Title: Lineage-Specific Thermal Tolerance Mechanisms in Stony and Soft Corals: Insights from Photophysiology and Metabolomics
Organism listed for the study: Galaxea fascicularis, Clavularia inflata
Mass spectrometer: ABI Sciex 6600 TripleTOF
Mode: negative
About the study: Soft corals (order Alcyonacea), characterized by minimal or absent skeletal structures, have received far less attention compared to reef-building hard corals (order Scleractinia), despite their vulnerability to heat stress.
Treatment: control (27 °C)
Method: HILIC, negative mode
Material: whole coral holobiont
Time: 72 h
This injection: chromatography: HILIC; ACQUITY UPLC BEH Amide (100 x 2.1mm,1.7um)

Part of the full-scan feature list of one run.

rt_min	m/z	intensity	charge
3.01	951.611	5.8e3	-
3.01	879.497	5.5e3	-
3.01	223.071	5.4e3	-
3.01	1003.549	5.2e3	-
3.01	445.147	5.0e3	-
3.01	328.222	4.9e3	-
3.01	990.575	4.7e3	-
3.01	382.205	4.6e3	-
3.01	985.559	4.4e3	-
3.01	486.231	4.3e3	-
3.01	1023.502	4.3e3	-
3.01	367.208	4.3e3	-
3.01	538.350	4.1e3	-
3.01	491.281	3.3e3	-
3.01	809.538	2.8e3	-
3.01	399.098	2.8e3	-
3.02	337.104	4.2e4	-
3.02	196.108	2.9e4	1
3.02	544.301	2.3e4	1
3.02	546.310	2.2e4	-
3.02	532.297	1.5e4	-
3.02	169.097	1.4e4	-
3.02	153.066	1.4e4	-
3.02	928.619	1.2e4	-
3.02	556.217	1.1e4	1
3.02	293.112	1.1e4	-
3.02	538.242	5.2e3	-
3.02	675.147	5.2e3	-
3.02	582.190	5.2e3	-
3.02	553.290	5.0e3	-
3.02	609.231	4.9e3	-
3.02	148.007	3.5e3	-
3.02	137.035	3.4e3	-
3.02	837.537	3.4e3	-
3.02	822.555	3.3e3	-
3.02	344.144	3.3e3	-
3.02	175.024	2.5e3	-
3.02	475.255	2.3e3	-
3.03	530.202	3.4e4	1
3.03	369.226	3.2e4	1
